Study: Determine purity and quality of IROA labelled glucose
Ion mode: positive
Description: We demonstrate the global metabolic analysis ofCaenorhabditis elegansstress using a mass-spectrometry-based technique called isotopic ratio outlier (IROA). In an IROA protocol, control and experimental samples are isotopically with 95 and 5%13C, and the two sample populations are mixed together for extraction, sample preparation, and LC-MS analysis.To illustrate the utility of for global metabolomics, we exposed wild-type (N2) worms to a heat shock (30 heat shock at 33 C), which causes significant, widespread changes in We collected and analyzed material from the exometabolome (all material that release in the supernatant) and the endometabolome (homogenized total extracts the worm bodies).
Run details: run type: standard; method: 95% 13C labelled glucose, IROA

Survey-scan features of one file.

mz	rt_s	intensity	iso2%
90.009	532	1.6e5	-
122.060	533	1.7e6	-
110.522	533	1.7e6	-
213.146	533	2.0e5	-
191.164	533	5.0e5	-
249.185	534	1.6e5	-
89.507	534	2.0e6	-
144.982	534	1.0e6	-
236.222	534	3.9e5	-
146.061	534	2.1e5	-
261.110	534	1.8e5	-
124.039	534	1.7e5	-
205.144	535	1.7e5	-
223.169	535	1.6e5	-
146.063	535	2.3e5	-
110.024	536	1.7e5	-
227.983	536	1.6e5	-
153.993	536	1.8e5	-
151.065	536	1.6e5	-
97.065	537	1.8e5	-
132.035	537	1.7e5	-
413.288	538	1.8e5	-
198.149	538	3.9e5	-
216.159	538	3.8e5	-
261.217	538	1.7e5	-
179.040	538	1.6e5	-
152.128	539	1.8e5	-
184.486	539	1.7e5	-
103.039	539	1.6e5	-
104.107	539	1.6e5	-
122.060	540	2.0e6	-
186.185	541	1.8e5	-
176.139	541	1.8e5	-
156.102	541	1.6e5	-
223.169	541	1.5e5	-
166.991	541	1.6e5	-
122.060	542	2.1e6	-
266.173	542	2.0e5	-
226.180	542	1.7e5	-
151.089	542	1.9e5	-
112.967	542	1.6e5	-
161.096	543	8.1e5	-
122.060	544	2.1e6	-
151.064	544	2.0e5	-
152.017	544	3.3e5	-
295.039	544	1.8e5	-
168.013	545	7.5e5	-
158.027	545	1.6e5	-
99.014	545	4.0e5	-
274.238	545	1.7e5	-
110.009	545	1.6e5	-
251.162	546	2.0e5	-
132.083	546	1.6e5	-
166.991	546	1.5e5	-
202.180	547	1.6e5	-
231.055	547	1.6e5	-
188.062	548	2.9e5	-
146.062	548	1.9e5	-
96.081	548	1.9e5	-
151.089	548	1.8e5	-
194.111	548	1.6e5	-
214.180	549	8.6e5	-
151.065	549	2.4e5	-
131.044	549	1.5e5	-
259.238	550	5.2e5	-
146.062	550	1.8e5	-
114.017	550	1.7e5	-
151.051	550	1.7e5	-
116.082	550	1.6e5	-
110.009	550	1.5e5	-
171.142	550	1.5e5	-
240.102	550	2.5e5	-
151.064	550	2.2e5	-
214.090	551	2.3e6	7
89.507	551	2.2e6	-
157.084	551	1.2e6	-
236.162	551	6.6e5	-
123.035	551	1.6e5	-
152.115	551	1.5e5	-
94.547	551	1.9e5	-
123.046	551	2.0e5	-
424.277	551	1.6e5	-
136.039	551	1.5e5	-
401.115	552	1.9e5	-
171.006	552	1.5e5	-
433.105	552	1.5e5	-
122.060	552	2.2e6	-
427.287	552	3.2e5	-
177.127	553	1.5e5	-
144.175	553	3.8e5	-
411.234	553	4.4e5	-
151.064	553	2.4e5	-
89.507	554	1.8e6	-
410.230	554	4.6e5	-
426.284	554	2.8e5	-
196.048	555	2.0e5	-
193.974	555	1.9e5	-
146.062	555	1.7e5	-
425.281	556	2.5e5	-
132.035	556	1.5e5	-
